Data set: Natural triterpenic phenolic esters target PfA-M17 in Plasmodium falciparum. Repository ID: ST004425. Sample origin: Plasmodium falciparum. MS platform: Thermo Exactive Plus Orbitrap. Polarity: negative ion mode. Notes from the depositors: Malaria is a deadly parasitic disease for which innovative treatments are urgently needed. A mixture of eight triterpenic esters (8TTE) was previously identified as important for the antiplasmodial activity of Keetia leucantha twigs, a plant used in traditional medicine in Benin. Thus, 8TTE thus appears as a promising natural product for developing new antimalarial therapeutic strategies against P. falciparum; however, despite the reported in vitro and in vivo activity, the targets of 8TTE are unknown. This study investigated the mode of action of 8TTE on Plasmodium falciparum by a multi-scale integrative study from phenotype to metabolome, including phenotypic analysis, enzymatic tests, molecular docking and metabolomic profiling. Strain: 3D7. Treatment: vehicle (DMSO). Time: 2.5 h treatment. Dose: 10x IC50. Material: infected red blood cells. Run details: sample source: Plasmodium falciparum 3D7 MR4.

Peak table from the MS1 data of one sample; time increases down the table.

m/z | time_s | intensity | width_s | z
268.227 | 853 | 5.8e5 | 8 | 1
191.024 | 853 | 4.7e5 | 13 | -
217.015 | 853 | 4.1e5 | 12 | -
114.092 | 853 | 3.9e5 | 50 | -
403.830 | 853 | 3.8e5 | 49 | -
272.222 | 854 | 9.8e5 | 10 | -
261.133 | 854 | 4.2e5 | 49 | -
161.081 | 855 | 3.1e6 | 9 | 1
286.237 | 855 | 3.0e6 | 4 | -
304.175 | 855 | 2.8e6 | 15 | 1
230.175 | 855 | 9.4e5 | 62 | -
176.935 | 855 | 6.1e5 | 6 | -
452.950 | 855 | 3.9e5 | 5 | -
276.987 | 856 | 2.4e6 | 6 | 1
200.164 | 856 | 4.9e5 | 68 | -
166.974 | 857 | 1.2e6 | 6 | -
474.031 | 857 | 9.0e5 | 6 | 1
268.190 | 857 | 8.4e5 | 11 | -
342.937 | 857 | 4.0e5 | 6 | -
142.087 | 857 | 5.8e5 | 26 | -
163.039 | 858 | 3.9e5 | 6 | -
286.237 | 858 | 3.9e6 | 7 | 1
601.983 | 859 | 1.0e6 | 6 | 1
300.216 | 860 | 4.1e5 | 17 | -
159.065 | 861 | 1.0e6 | 45 | -
338.987 | 861 | 4.1e5 | 6 | -
212.128 | 861 | 8.3e5 | 25 | 1
203.091 | 861 | 5.7e5 | 17 | 1
205.034 | 862 | 1.2e6 | 6 | 1
174.952 | 862 | 8.1e5 | 6 | -
157.086 | 863 | 3.3e6 | 7 | 1
378.248 | 863 | 6.8e5 | 7 | 1
145.089 | 863 | 4.7e5 | 10 | -
145.089 | 864 | 4.1e5 | 5 | -
174.959 | 864 | 8.0e5 | 15 | -
182.987 | 865 | 3.3e6 | 5 | -
155.067 | 865 | 4.8e5 | 2 | -
175.060 | 865 | 3.8e5 | 6 | -
314.196 | 867 | 4.0e5 | 8 | 1
174.952 | 868 | 8.6e5 | 8 | -
384.237 | 868 | 7.7e5 | 6 | 1
339.065 | 868 | 6.9e5 | 6 | 1
388.232 | 868 | 1.6e6 | 7 | 1
163.039 | 868 | 5.6e5 | 6 | -
211.096 | 868 | 5.4e5 | 9 | -
329.159 | 868 | 5.1e5 | 6 | 1
217.088 | 868 | 4.9e5 | 7 | -
155.074 | 870 | 8.4e5 | 10 | -
155.068 | 870 | 8.3e5 | 7 | -
243.008 | 871 | 7.0e5 | 22 | -
270.128 | 871 | 4.4e5 | 18 | -
369.274 | 871 | 4.2e5 | 18 | 1
292.175 | 872 | 1.4e6 | 20 | 1
285.217 | 872 | 1.4e6 | 10 | 1
305.043 | 872 | 1.4e6 | 5 | 1
268.131 | 873 | 1.3e6 | 20 | -
174.952 | 873 | 9.3e5 | 6 | -
112.985 | 873 | 6.3e5 | 22 | -
289.212 | 873 | 4.7e5 | 58 | -
158.118 | 873 | 3.9e6 | 17 | -
345.238 | 873 | 2.5e6 | 9 | 1
157.050 | 873 | 4.8e5 | 7 | -
208.133 | 874 | 2.7e6 | 4 | -
202.144 | 874 | 4.1e5 | 34 | -
300.180 | 875 | 6.6e5 | 25 | -
180.066 | 875 | 3.7e5 | 6 | -
182.987 | 876 | 3.9e6 | 13 | -
169.047 | 876 | 7.3e5 | 44 | -
251.175 | 876 | 4.9e5 | 7 | 1
219.086 | 876 | 4.9e5 | 26 | -
284.149 | 876 | 4.4e5 | 8 | 1
321.193 | 876 | 3.9e5 | 10 | 1
208.133 | 876 | 3.7e6 | 7 | 1
174.952 | 876 | 7.4e5 | 9 | -
280.131 | 876 | 6.5e5 | 18 | 1
256.227 | 876 | 6.0e5 | 11 | -
154.087 | 877 | 4.8e5 | 26 | 1
244.154 | 877 | 2.4e6 | 22 | -
129.055 | 877 | 2.4e6 | 6 | 1
127.076 | 877 | 2.1e6 | 42 | 1
268.190 | 877 | 1.2e6 | 9 | 1
243.170 | 879 | 7.6e5 | 17 | 1
302.159 | 879 | 6.8e5 | 12 | 1
269.258 | 881 | 6.9e5 | 16 | 1
258.206 | 881 | 5.8e5 | 26 | 1
329.279 | 881 | 1.1e6 | 34 | 1
341.315 | 881 | 5.9e5 | 14 | 1
216.123 | 881 | 4.6e5 | 18 | -
196.975 | 882 | 7.4e5 | 5 | -
275.149 | 883 | 5.1e5 | 77 | -
184.133 | 884 | 5.5e5 | 22 | 1
422.085 | 884 | 1.0e6 | 6 | 1
345.274 | 884 | 5.3e5 | 19 | 1
237.159 | 884 | 3.9e5 | 9 | -
205.071 | 885 | 4.4e5 | 6 | -
159.102 | 885 | 3.8e6 | 5 | -
187.060 | 885 | 8.6e5 | 6 | 1
233.102 | 886 | 2.6e6 | 66 | 1
210.149 | 886 | 9.2e5 | 14 | 1
285.181 | 886 | 4.1e5 | 18 | 1
178.123 | 887 | 4.9e5 | 15 | -
213.160 | 887 | 4.9e5 | 27 | -
180.102 | 888 | 4.0e5 | 26 | -
187.096 | 889 | 2.6e6 | 4 | -
198.112 | 889 | 1.3e6 | 45 | -
242.139 | 889 | 7.3e5 | 25 | -
196.133 | 889 | 4.2e5 | 14 | 1
170.118 | 889 | 1.7e6 | 52 | 1
230.138 | 889 | 1.5e6 | 7 | 1
286.237 | 891 | 3.9e6 | 8 | 1
187.096 | 891 | 3.0e6 | 6 | 1
156.945 | 891 | 2.9e6 | 9 | -
143.107 | 891 | 6.9e5 | 9 | 1
143.071 | 892 | 2.4e6 | 11 | 1
316.211 | 892 | 1.9e6 | 14 | -
242.211 | 892 | 9.5e5 | 14 | 1
224.128 | 892 | 6.0e5 | 15 | -
282.206 | 893 | 3.5e6 | 11 | 1
305.043 | 893 | 3.4e6 | 5 | 1
241.104 | 893 | 6.7e5 | 7 | 1
332.206 | 893 | 3.9e5 | 30 | 1
392.264 | 893 | 1.9e6 | 6 | 1
221.119 | 893 | 7.1e5 | 6 | -
333.190 | 893 | 6.8e5 | 7 | 1
266.133 | 893 | 6.3e5 | 14 | -
343.097 | 893 | 5.8e5 | 6 | 1
358.222 | 893 | 4.9e5 | 9 | 1
404.263 | 893 | 3.8e5 | 7 | 1
203.109 | 894 | 6.7e5 | 7 | -
357.047 | 894 | 3.9e5 | 6 | -
111.081 | 895 | 4.1e6 | 7 | 1
315.180 | 895 | 1.3e6 | 5 | 1
225.160 | 895 | 5.5e5 | 11 | 1
384.237 | 895 | 1.3e6 | 6 | 1
327.197 | 895 | 5.4e5 | 5 | -
264.136 | 896 | 1.9e6 | 14 | -
141.091 | 896 | 1.1e6 | 15 | 1
317.195 | 896 | 5.0e5 | 7 | 1
186.076 | 896 | 4.6e5 | 6 | -
159.116 | 896 | 4.6e5 | 3 | -
201.076 | 896 | 4.0e5 | 5 | -
258.133 | 896 | 4.9e5 | 41 | 1
270.206 | 896 | 4.7e5 | 13 | -
386.253 | 897 | 1.2e6 | 6 | 1
273.181 | 897 | 3.9e5 | 25 | 1
165.018 | 897 | 2.8e6 | 2 | -
226.144 | 897 | 2.7e6 | 8 | 1
286.165 | 897 | 1.3e6 | 7 | 1
139.076 | 898 | 7.9e5 | 8 | 1
204.123 | 899 | 5.3e5 | 15 | -
214.180 | 900 | 2.7e6 | 2 | -
156.945 | 900 | 2.5e6 | 5 | -
144.102 | 901 | 9.8e5 | 17 | 1
303.191 | 901 | 2.9e6 | 13 | -
240.159 | 901 | 7.5e5 | 7 | 1
228.159 | 902 | 2.6e6 | 45 | -
171.102 | 903 | 3.8e5 | 11 | -
174.952 | 903 | 6.8e5 | 10 | -
142.123 | 904 | 3.1e6 | 11 | -
191.091 | 904 | 3.1e6 | 3 | -
191.019 | 906 | 3.2e6 | 2 | -
333.190 | 906 | 4.3e5 | 7 | 1
371.026 | 906 | 4.0e5 | 5 | -
143.071 | 907 | 2.4e6 | 9 | 1
347.169 | 907 | 1.6e6 | 5 | 1
402.248 | 907 | 1.2e6 | 8 | 1
247.117 | 907 | 8.2e5 | 7 | 1
156.945 | 907 | 2.8e6 | 7 | -
258.206 | 907 | 1.1e6 | 10 | -
225.112 | 908 | 2.2e6 | 6 | 1
319.174 | 908 | 7.6e5 | 5 | 1
291.180 | 908 | 4.3e5 | 6 | -
214.180 | 909 | 2.4e6 | 2 | -
146.089 | 910 | 3.3e6 | 7 | 1
191.019 | 910 | 3.5e6 | 14 | -
191.091 | 910 | 3.3e6 | 22 | -
372.901 | 910 | 1.2e6 | 85 | -
142.123 | 911 | 3.2e6 | 3 | 1
188.092 | 911 | 2.8e6 | 6 | 1
287.196 | 911 | 8.0e5 | 10 | 1
227.175 | 911 | 7.6e5 | 18 | -
214.180 | 911 | 2.7e6 | 21 | -
217.070 | 911 | 2.7e6 | 2 | -
341.243 | 911 | 1.2e6 | 20 | 1
142.087 | 911 | 8.7e5 | 8 | 1
320.061 | 912 | 1.5e6 | 5 | 1
274.165 | 914 | 4.1e6 | 6 | -
217.070 | 914 | 3.9e6 | 5 | 1
246.170 | 914 | 2.7e6 | 3 | -
176.100 | 914 | 1.1e6 | 6 | 1
189.076 | 914 | 9.0e5 | 7 | -
174.959 | 914 | 4.2e5 | 13 | -
156.945 | 914 | 2.6e6 | 5 | -
202.107 | 914 | 1.2e6 | 8 | -
128.107 | 915 | 5.5e5 | 6 | -
159.065 | 915 | 2.7e6 | 6 | 1
610.110 | 915 | 4.0e5 | 5 | 1
345.274 | 916 | 3.0e6 | 12 | 1
300.180 | 916 | 8.4e5 | 9 | 1
256.227 | 916 | 7.8e5 | 14 | -
359.253 | 916 | 2.3e6 | 14 | 1
299.232 | 916 | 1.6e6 | 13 | 1
285.253 | 916 | 5.9e5 | 13 | -
399.321 | 916 | 4.5e5 | 13 | 1
284.222 | 917 | 3.6e6 | 10 | 1
329.243 | 917 | 5.0e5 | 12 | -
172.097 | 918 | 2.0e6 | 14 | 1
335.209 | 918 | 8.2e5 | 13 | -
355.331 | 919 | 3.3e6 | 10 | 1
300.216 | 919 | 1.4e6 | 7 | 1
302.232 | 919 | 1.1e6 | 8 | 1
344.242 | 919 | 6.4e5 | 12 | 1
198.149 | 919 | 6.0e5 | 16 | 1
268.190 | 919 | 5.9e5 | 12 | -
169.086 | 919 | 5.5e5 | 7 | -
137.024 | 920 | 4.0e6 | 5 | 1
481.975 | 920 | 4.0e6 | 5 | 1
182.117 | 920 | 9.5e5 | 8 | 1
401.336 | 920 | 9.1e5 | 19 | -
301.248 | 920 | 6.2e5 | 12 | 1
357.274 | 920 | 4.3e5 | 11 | 1
247.117 | 920 | 4.2e5 | 7 | -
286.164 | 921 | 2.8e6 | 13 | -
290.159 | 921 | 1.7e6 | 7 | 1
230.138 | 921 | 1.1e6 | 7 | 1
356.262 | 921 | 7.6e5 | 10 | -
137.060 | 921 | 6.0e5 | 9 | -
383.290 | 921 | 5.2e5 | 10 | 1
332.170 | 921 | 4.9e5 | 7 | -
304.194 | 921 | 4.9e5 | 12 | -
262.120 | 921 | 4.0e5 | 9 | -
141.016 | 922 | 4.2e6 | 4 | -
171.065 | 922 | 1.8e6 | 6 | 1
230.175 | 922 | 9.1e5 | 12 | 1
266.115 | 922 | 7.6e5 | 7 | 1
203.091 | 922 | 6.8e5 | 16 | -
343.258 | 922 | 5.6e5 | 18 | 1
332.243 | 922 | 4.1e5 | 10 | -
228.123 | 922 | 3.7e5 | 7 | -
465.980 | 922 | 6.0e5 | 6 | -
343.295 | 922 | 4.2e5 | 12 | -
355.258 | 923 | 3.6e6 | 10 | -
391.308 | 923 | 3.3e6 | 10 | 1
375.248 | 923 | 9.0e5 | 7 | 1
268.227 | 923 | 8.1e5 | 9 | 1
287.168 | 923 | 4.1e5 | 14 | -
406.242 | 923 | 7.2e5 | 6 | 1
292.175 | 923 | 5.0e5 | 14 | -
413.300 | 923 | 4.8e5 | 10 | 1
394.882 | 923 | 4.7e5 | 7 | -
196.937 | 924 | 1.3e6 | 22 | -
420.258 | 924 | 1.3e6 | 10 | 1
169.047 | 924 | 1.2e6 | 12 | -
406.279 | 924 | 9.6e5 | 7 | 1
331.259 | 924 | 8.0e5 | 11 | -
290.196 | 924 | 8.0e5 | 12 | -
392.263 | 924 | 7.6e5 | 9 | 1
334.222 | 924 | 7.3e5 | 10 | 1
404.263 | 924 | 7.3e5 | 6 | 1
284.143 | 924 | 2.7e6 | 11 | 1
158.118 | 924 | 2.5e6 | 13 | 1
283.150 | 924 | 1.1e6 | 11 | -
168.102 | 924 | 6.9e5 | 10 | -
390.248 | 925 | 3.2e6 | 5 | 1
162.981 | 925 | 8.6e5 | 5 | -
200.128 | 925 | 8.2e5 | 13 | 1
372.237 | 925 | 5.0e5 | 6 | 1
225.073 | 925 | 3.8e5 | 6 | -
246.176 | 926 | 5.9e5 | 9 | -
369.274 | 926 | 3.9e5 | 23 | 1
521.981 | 927 | 3.4e6 | 6 | 1
491.331 | 927 | 6.4e5 | 5 | 1
442.015 | 927 | 4.6e5 | 5 | -
318.190 | 927 | 4.2e5 | 18 | 1
185.081 | 927 | 3.4e6 | 6 | 1
504.941 | 927 | 7.8e5 | 6 | 1
432.258 | 927 | 5.2e5 | 6 | 1
402.993 | 928 | 9.0e5 | 6 | 1
658.922 | 929 | 4.6e5 | 7 | -
530.908 | 929 | 6.1e5 | 5 | -
462.896 | 929 | 4.1e5 | 6 | -
440.914 | 930 | 2.4e6 | 6 | 1
286.932 | 930 | 1.0e6 | 5 | -
166.974 | 930 | 9.1e5 | 4 | -
229.143 | 930 | 7.3e5 | 19 | -
208.133 | 930 | 7.2e5 | 6 | -
175.116 | 930 | 6.4e5 | 5 | -
135.044 | 930 | 6.4e5 | 4 | -
210.089 | 930 | 4.2e5 | 5 | -
289.164 | 930 | 2.8e6 | 21 | 1
186.112 | 930 | 2.3e6 | 5 | -
264.136 | 930 | 1.6e6 | 9 | 1
258.170 | 930 | 6.8e5 | 14 | 1
302.196 | 930 | 6.1e5 | 18 | 1
300.253 | 934 | 1.2e6 | 20 | 1
681.948 | 935 | 2.8e6 | 6 | 1
527.967 | 935 | 1.7e6 | 6 | 1
426.020 | 935 | 1.3e6 | 6 | 1
703.930 | 935 | 5.1e5 | 7 | 1
288.144 | 935 | 5.1e5 | 7 | 1
480.980 | 937 | 2.1e6 | 5 | 1
357.274 | 938 | 5.7e5 | 15 | 1
397.305 | 938 | 4.4e5 | 12 | 1
547.730 | 938 | 4.9e5 | 6 | 2
314.196 | 940 | 4.0e5 | 22 | 1
404.263 | 941 | 2.5e6 | 5 | 1
489.991 | 941 | 8.7e5 | 6 | 1
411.394 | 943 | 6.7e5 | 10 | 1
545.415 | 943 | 5.3e5 | 6 | 1
298.237 | 944 | 3.0e6 | 7 | 1
256.227 | 944 | 2.4e6 | 7 | 1
285.253 | 944 | 5.0e5 | 18 | 1
368.183 | 947 | 4.7e5 | 10 | 1
332.206 | 948 | 5.5e5 | 17 | 1
283.238 | 950 | 4.5e5 | 13 | -
272.222 | 951 | 1.3e6 | 7 | 1
401.337 | 951 | 6.4e5 | 23 | -
270.206 | 954 | 1.4e6 | 9 | 1
345.238 | 954 | 1.4e6 | 16 | 1
356.206 | 957 | 7.5e5 | 8 | 1
268.227 | 958 | 8.9e5 | 9 | 1
296.185 | 958 | 6.3e5 | 9 | 1
300.216 | 958 | 5.4e5 | 19 | 1
415.352 | 958 | 2.2e6 | 22 | 1
391.308 | 958 | 9.4e5 | 21 | 1
355.331 | 958 | 6.7e5 | 21 | 1
254.211 | 959 | 7.1e5 | 7 | 1
302.196 | 960 | 4.8e5 | 16 | 1
304.175 | 960 | 4.3e5 | 8 | 1
274.165 | 961 | 1.9e6 | 18 | 1
375.248 | 962 | 6.5e5 | 8 | 1
399.321 | 965 | 8.8e5 | 12 | 1
339.300 | 965 | 3.8e5 | 11 | 1
273.181 | 967 | 8.6e5 | 8 | 1
272.149 | 970 | 5.8e5 | 7 | 1
308.125 | 970 | 4.5e5 | 6 | 1
432.258 | 972 | 6.9e5 | 5 | 1
327.197 | 973 | 6.2e5 | 4 | 1
319.211 | 973 | 1.7e6 | 5 | 1
329.243 | 973 | 6.0e5 | 14 | -
446.347 | 973 | 3.7e5 | 5 | 1
286.237 | 974 | 3.5e6 | 9 | 1
456.295 | 974 | 6.1e5 | 7 | 1
290.196 | 974 | 5.4e5 | 14 | 1
388.269 | 974 | 5.4e5 | 9 | 1
449.285 | 975 | 5.4e5 | 8 | 1
414.265 | 975 | 4.4e5 | 6 | 1
387.285 | 976 | 1.7e6 | 7 | 1
533.415 | 977 | 6.4e5 | 8 | 1
390.248 | 977 | 5.3e5 | 7 | 1
287.196 | 979 | 2.3e6 | 10 | 1
261.133 | 979 | 2.0e6 | 6 | 1
282.146 | 979 | 2.1e6 | 8 | 1
476.368 | 979 | 1.5e6 | 7 | 1
448.290 | 982 | 5.3e5 | 6 | 1
270.170 | 983 | 5.1e5 | 7 | 1
404.263 | 983 | 3.7e6 | 7 | 1
385.269 | 983 | 5.2e5 | 7 | 1
270.242 | 985 | 1.2e6 | 9 | 1
282.206 | 985 | 8.7e5 | 13 | 1
515.404 | 985 | 6.8e5 | 7 | 1
299.232 | 985 | 3.8e5 | 19 | -
268.227 | 986 | 2.5e6 | 8 | 1
259.165 | 990 | 8.9e5 | 12 | 1
420.258 | 991 | 9.4e5 | 7 | 1
295.141 | 991 | 4.3e5 | 14 | 1
258.170 | 992 | 2.9e6 | 7 | 1
459.305 | 992 | 2.3e6 | 8 | 1
472.300 | 992 | 4.1e5 | 7 | 1
266.175 | 995 | 5.3e5 | 8 | 1
314.196 | 996 | 1.3e6 | 8 | 1
279.206 | 997 | 4.7e5 | 8 | 1
302.195 | 998 | 4.0e5 | 23 | 1
272.185 | 998 | 6.5e5 | 13 | 1
547.430 | 999 | 2.1e6 | 17 | 1
634.317 | 999 | 6.9e5 | 8 | 1
528.435 | 999 | 4.6e5 | 8 | 1
343.258 | 1000 | 9.3e5 | 10 | 1
545.414 | 1000 | 6.2e5 | 6 | 1
289.164 | 1000 | 5.0e5 | 18 | 1
513.424 | 1000 | 4.2e5 | 7 | 1
658.570 | 1001 | 5.2e5 | 15 | 1
397.305 | 1002 | 2.1e6 | 10 | 1
357.310 | 1004 | 3.0e6 | 12 | 1
393.287 | 1005 | 6.9e5 | 10 | 1
258.133 | 1005 | 4.5e5 | 8 | 1
264.243 | 1007 | 8.5e5 | 10 | 1
332.260 | 1007 | 3.9e5 | 7 | 1
296.186 | 1007 | 1.3e6 | 9 | 1
559.393 | 1007 | 5.8e5 | 10 | 1
300.245 | 1008 | 9.9e5 | 3 | 1
601.513 | 1010 | 1.4e6 | 6 | 1
287.241 | 1011 | 1.6e6 | 11 | 1
459.378 | 1012 | 1.7e6 | 7 | 1
395.289 | 1012 | 7.3e5 | 15 | 1
286.165 | 1012 | 7.0e5 | 10 | -
544.430 | 1012 | 4.7e5 | 7 | 1
445.362 | 1012 | 3.9e5 | 8 | 1
314.268 | 1013 | 7.2e5 | 7 | 1
529.419 | 1016 | 2.1e6 | 8 | 1
